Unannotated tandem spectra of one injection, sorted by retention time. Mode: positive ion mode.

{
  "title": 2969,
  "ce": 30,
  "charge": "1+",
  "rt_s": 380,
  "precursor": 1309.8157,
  "peaks": [[132.987,7],[304.197,12],[336.067,100],[834.678,5],[996.733,41],[1291.802,13],[1309.811,69]]
}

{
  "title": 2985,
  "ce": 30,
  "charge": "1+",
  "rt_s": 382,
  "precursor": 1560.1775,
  "peaks": [[91.054,7],[93.070,7],[101.246,6],[112.503,6],[122.519,6],[134.401,7],[200.367,7],[292.521,7],[304.222,28],[313.086,7],[389.305,100],[392.292,38],[547.632,7],[700.336,6],[710.646,9],[768.851,6],[1126.932,8],[1495.973,6]]
}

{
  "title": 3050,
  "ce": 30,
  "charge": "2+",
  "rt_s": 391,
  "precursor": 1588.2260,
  "peaks": [[73.431,6],[86.096,35],[127.024,6],[146.982,15],[184.075,7],[304.210,48],[326.490,6],[421.545,8],[558.429,7],[630.782,7],[652.600,100],[653.604,74],[713.444,11],[776.591,86],[777.603,52],[835.663,96],[836.670,69],[1588.215,50]]
}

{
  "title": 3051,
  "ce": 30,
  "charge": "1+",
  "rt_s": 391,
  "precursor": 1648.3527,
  "peaks": [[86.096,29],[146.981,21],[304.217,18],[607.499,4],[652.601,100],[653.603,78],[712.570,7],[776.592,57],[777.600,44],[835.666,95],[836.670,82],[1552.757,4]]
}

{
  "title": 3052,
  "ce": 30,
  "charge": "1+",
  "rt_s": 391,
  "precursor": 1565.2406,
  "peaks": [[86.096,34],[97.935,5],[130.204,6],[134.198,5],[136.337,5],[146.982,33],[160.215,6],[184.073,26],[206.209,6],[228.454,6],[254.409,6],[304.193,13],[304.233,10],[389.267,6],[652.601,73],[653.601,61],[765.455,7],[776.594,44],[777.598,43],[835.667,91],[836.669,100]]
}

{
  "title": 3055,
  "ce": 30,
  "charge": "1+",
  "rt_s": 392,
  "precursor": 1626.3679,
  "peaks": [[86.096,11],[125.000,6],[184.073,100],[185.077,5],[813.683,5]]
}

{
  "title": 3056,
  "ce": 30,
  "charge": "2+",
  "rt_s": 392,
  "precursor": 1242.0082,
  "peaks": [[86.096,26],[146.982,18],[304.201,7],[652.601,83],[653.604,32],[776.593,61],[777.599,22],[835.666,100],[836.669,45],[1649.333,6]]
}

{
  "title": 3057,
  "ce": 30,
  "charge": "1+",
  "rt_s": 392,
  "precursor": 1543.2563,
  "peaks": [[86.096,9],[184.073,100],[185.077,7],[304.193,6],[304.230,4]]
}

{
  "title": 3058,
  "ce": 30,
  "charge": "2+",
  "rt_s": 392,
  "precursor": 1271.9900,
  "peaks": [[86.097,31],[146.982,25],[304.198,13],[652.600,100],[653.604,48],[654.609,6],[776.594,75],[777.593,41],[778.594,4],[835.666,90],[836.668,49],[837.665,14],[1656.278,4],[1707.269,5]]
}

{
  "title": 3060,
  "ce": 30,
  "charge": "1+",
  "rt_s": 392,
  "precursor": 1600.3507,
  "peaks": [[86.096,8],[125.000,7],[184.073,100],[185.077,6]]
}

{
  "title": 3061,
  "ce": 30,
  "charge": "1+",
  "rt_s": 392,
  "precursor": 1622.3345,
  "peaks": [[86.097,70],[146.982,54],[184.073,6],[198.087,7],[236.902,6],[304.199,16],[441.505,6],[478.337,5],[621.915,6],[626.584,58],[627.590,40],[652.601,66],[653.606,37],[750.586,42],[751.580,42],[776.595,54],[777.591,42],[809.651,91],[810.651,77],[835.667,100],[836.671,93],[1471.259,6]]
}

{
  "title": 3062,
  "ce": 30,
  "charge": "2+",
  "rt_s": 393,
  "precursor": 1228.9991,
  "peaks": [[71.073,10],[86.097,44],[146.982,28],[304.194,9],[304.234,5],[626.584,45],[627.587,18],[652.601,100],[653.605,44],[750.574,37],[751.579,16],[776.596,76],[777.599,34],[809.651,48],[810.649,17],[835.665,88],[836.671,41]]
}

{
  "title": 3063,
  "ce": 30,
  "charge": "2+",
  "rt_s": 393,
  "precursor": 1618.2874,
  "peaks": [[86.096,27],[89.915,4],[96.857,5],[103.314,4],[146.982,21],[184.073,18],[262.452,4],[304.194,16],[304.231,9],[652.600,92],[653.602,23],[758.287,5],[776.592,73],[777.589,18],[835.665,100],[836.666,30],[1256.970,4],[1552.833,4],[1570.450,6]]
}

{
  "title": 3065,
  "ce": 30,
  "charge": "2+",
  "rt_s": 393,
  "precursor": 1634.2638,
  "peaks": [[86.096,28],[109.607,7],[184.073,9],[185.115,7],[235.813,8],[250.481,7],[304.192,20],[304.231,15],[446.356,7],[585.862,8],[652.601,70],[653.602,48],[656.352,7],[712.955,10],[750.570,9],[771.989,8],[776.593,55],[777.600,59],[809.643,11],[835.663,100],[836.675,63],[1190.575,7]]
}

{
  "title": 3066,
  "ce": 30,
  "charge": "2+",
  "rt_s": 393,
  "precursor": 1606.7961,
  "peaks": [[86.096,28],[124.999,7],[134.004,7],[138.654,7],[146.982,10],[184.073,100],[249.280,8],[304.200,28],[452.763,8],[626.577,9],[652.601,56],[653.597,11],[710.573,7],[750.579,15],[776.589,44],[777.593,12],[809.644,30],[813.693,8],[835.668,71],[836.655,10]]
}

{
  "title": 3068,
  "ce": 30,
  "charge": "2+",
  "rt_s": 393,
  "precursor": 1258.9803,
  "peaks": [[72.507,5],[86.096,41],[118.736,6],[146.982,32],[254.792,6],[304.219,29],[528.792,6],[626.586,40],[627.585,12],[652.601,63],[653.604,37],[703.551,7],[750.575,35],[751.585,18],[776.591,64],[777.586,31],[809.652,40],[810.649,26],[835.664,100],[836.674,49],[837.669,10],[1681.260,9]]
}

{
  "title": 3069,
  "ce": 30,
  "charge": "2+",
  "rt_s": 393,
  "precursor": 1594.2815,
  "peaks": [[75.829,4],[79.056,5],[85.906,4],[86.097,16],[96.929,5],[128.334,4],[151.693,4],[184.073,100],[304.196,20],[547.245,5],[626.585,6],[652.597,21],[710.572,6],[750.573,8],[776.586,11],[835.664,17],[836.678,6],[1944.642,5],[3169.604,6]]
}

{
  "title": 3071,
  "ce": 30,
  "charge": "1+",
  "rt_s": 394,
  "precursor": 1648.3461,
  "peaks": [[86.096,24],[146.982,22],[198.089,5],[652.601,77],[653.604,49],[776.593,50],[777.597,40],[835.666,100],[836.670,89]]
}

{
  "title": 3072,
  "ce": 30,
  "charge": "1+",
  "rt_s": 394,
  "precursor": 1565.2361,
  "peaks": [[70.829,7],[86.096,68],[116.837,7],[144.674,7],[146.981,18],[184.073,17],[208.867,7],[260.029,8],[273.878,10],[304.188,18],[304.228,27],[337.586,7],[341.190,8],[652.600,80],[653.606,66],[712.762,14],[726.529,8],[776.592,53],[777.591,39],[835.669,100],[836.664,96]]
}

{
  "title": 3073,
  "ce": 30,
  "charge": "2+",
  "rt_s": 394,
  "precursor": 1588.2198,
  "peaks": [[85.402,12],[86.097,30],[103.903,13],[113.453,15],[146.983,23],[184.074,21],[304.215,92],[334.274,15],[652.599,76],[653.603,34],[713.215,26],[776.588,30],[777.586,58],[835.662,77],[836.665,100],[2077.670,17],[2227.515,17],[2739.243,19]]
}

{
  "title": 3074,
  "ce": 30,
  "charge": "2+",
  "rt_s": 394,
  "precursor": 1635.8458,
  "peaks": [[79.419,8],[84.806,7],[86.096,46],[146.982,29],[162.748,9],[304.222,29],[319.951,8],[394.290,7],[626.584,30],[652.602,100],[653.598,33],[710.519,11],[750.575,27],[776.593,69],[777.597,26],[803.148,8],[809.645,40],[835.665,89],[836.660,50],[967.275,9],[2743.370,9],[2944.005,8]]
}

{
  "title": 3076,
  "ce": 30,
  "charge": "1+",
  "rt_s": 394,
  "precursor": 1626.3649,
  "peaks": [[86.096,12],[125.000,6],[184.073,100],[185.077,6]]
}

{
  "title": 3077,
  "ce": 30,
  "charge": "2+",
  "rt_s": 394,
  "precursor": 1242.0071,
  "peaks": [[86.096,30],[146.982,22],[304.197,5],[612.604,5],[652.600,100],[653.603,34],[776.593,77],[777.593,33],[835.666,95],[836.670,44],[837.664,6],[1649.284,6]]
}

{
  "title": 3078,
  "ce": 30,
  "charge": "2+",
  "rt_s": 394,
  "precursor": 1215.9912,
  "peaks": [[81.297,4],[86.096,36],[101.719,5],[146.982,29],[174.966,5],[189.578,4],[304.199,21],[626.585,83],[627.591,39],[652.602,48],[653.605,10],[710.471,6],[750.579,76],[751.574,27],[776.594,36],[777.591,10],[809.650,100],[810.652,44],[835.661,50],[836.666,26],[1246.801,6],[1476.158,5]]
}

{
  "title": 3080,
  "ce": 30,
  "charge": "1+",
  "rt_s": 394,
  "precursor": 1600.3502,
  "peaks": [[86.096,10],[125.000,6],[184.073,100],[185.077,5]]
}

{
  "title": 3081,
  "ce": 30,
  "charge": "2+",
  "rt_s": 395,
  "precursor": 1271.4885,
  "peaks": [[86.096,32],[146.982,24],[304.222,17],[366.824,5],[612.608,5],[626.582,5],[652.601,83],[653.603,27],[750.573,5],[776.592,77],[777.595,30],[780.745,4],[809.652,7],[835.667,100],[836.672,41],[843.624,6],[867.334,5],[2265.844,4]]
}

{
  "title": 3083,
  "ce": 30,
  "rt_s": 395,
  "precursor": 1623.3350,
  "peaks": [[71.073,7],[86.096,79],[146.982,57],[198.089,6],[304.185,5],[304.223,16],[626.586,79],[627.588,63],[652.602,100],[653.604,74],[713.036,4],[713.164,4],[750.577,62],[751.582,49],[776.594,64],[777.597,51],[809.651,93],[810.652,95],[835.666,98],[836.672,99],[1328.024,4]]
}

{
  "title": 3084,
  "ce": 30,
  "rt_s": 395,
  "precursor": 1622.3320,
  "peaks": [[71.073,6],[86.096,44],[146.982,36],[198.089,6],[304.189,6],[304.228,5],[626.586,77],[652.600,100],[750.578,55],[776.594,60],[809.650,91],[835.667,92],[1622.325,6]]
}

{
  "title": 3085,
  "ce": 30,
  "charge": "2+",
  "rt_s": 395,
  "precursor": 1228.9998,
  "peaks": [[71.073,5],[86.096,42],[146.982,28],[304.214,16],[612.610,4],[626.586,45],[627.585,15],[652.601,92],[653.605,32],[750.576,33],[751.580,11],[776.590,58],[777.598,22],[809.650,53],[810.655,25],[835.666,100],[836.674,41],[1622.312,4]]
}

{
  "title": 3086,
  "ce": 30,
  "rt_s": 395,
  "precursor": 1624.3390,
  "peaks": [[71.073,11],[86.096,62],[146.982,59],[304.197,38],[304.233,11],[626.582,55],[627.589,66],[652.597,38],[653.604,57],[654.602,15],[750.573,33],[751.577,46],[776.591,18],[777.597,37],[778.595,17],[809.645,45],[810.646,74],[811.658,18],[835.664,43],[836.664,100],[837.668,39],[899.184,11]]
}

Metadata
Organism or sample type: Homo sapiens
MS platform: Thermo Q Exactive HF hybrid Orbitrap
This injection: time: 12 days; material: iPSC-derived cardiomyocytes; mass range: highmz; treatment: fatty acid supplementation; method: reversed phase C18, positive mode; genotype: wild type
Data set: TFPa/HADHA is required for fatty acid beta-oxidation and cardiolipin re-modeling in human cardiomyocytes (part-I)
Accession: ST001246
